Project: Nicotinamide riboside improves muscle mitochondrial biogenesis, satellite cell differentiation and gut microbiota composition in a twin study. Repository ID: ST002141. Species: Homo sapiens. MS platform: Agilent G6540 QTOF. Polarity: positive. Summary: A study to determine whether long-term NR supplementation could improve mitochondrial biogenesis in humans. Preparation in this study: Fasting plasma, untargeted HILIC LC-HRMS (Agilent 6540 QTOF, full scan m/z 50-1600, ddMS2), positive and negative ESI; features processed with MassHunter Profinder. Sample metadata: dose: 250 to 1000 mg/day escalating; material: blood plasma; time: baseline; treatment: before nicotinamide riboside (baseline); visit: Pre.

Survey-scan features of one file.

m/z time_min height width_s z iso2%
126.103 7.07 1.8e3 3 - -
538.084 7.07 6.1e2 2 - -
125.070 7.07 5.7e2 6 - -
266.223 7.07 4.3e2 10 - -
364.341 7.10 8.1e2 32 - -
203.064 7.10 5.3e2 15 - -
340.353 7.10 3.9e2 12 - -
184.986 7.11 6.8e2 10 - -
226.159 7.11 5.4e2 33 - -
311.314 7.11 4.6e2 10 - -
378.322 7.11 3.8e2 10 - -
109.076 7.12 9.9e2 12 - -
571.460 7.12 5.4e2 4 - -
272.231 7.12 3.8e2 3 - -
137.070 7.13 5.4e2 4 - -
409.374 7.13 3.8e2 4 - -
116.070 7.14 1.3e3 3 - -
349.231 7.14 9.9e2 2 - -
336.317 7.14 5.0e2 8 - -
425.366 7.14 3.9e2 34 - -
157.170 7.14 3.8e2 6 - -
540.447 7.15 6.4e2 43 - -
312.326 7.15 5.4e2 15 - -
439.383 7.16 7.4e2 33 - -
130.097 7.16 6.9e2 3 - -
172.955 7.17 4.6e2 11 - -
222.112 7.18 9.0e2 18 - -
139.049 7.18 4.5e2 6 - -
325.200 7.19 5.1e2 4 - -
469.392 7.19 4.1e2 27 - -
123.084 7.20 1.1e3 15 - -
229.199 7.20 5.8e2 7 - -
384.403 7.20 5.1e2 10 - -
243.207 7.20 4.8e2 6 - -
527.439 7.20 4.6e2 7 - -
137.072 7.21 4.4e2 6 - -
571.461 7.21 4.0e2 4 - -
145.985 7.22 7.2e2 9 - -
145.076 7.22 4.3e2 18 - -
358.093 7.22 3.8e2 4 - -
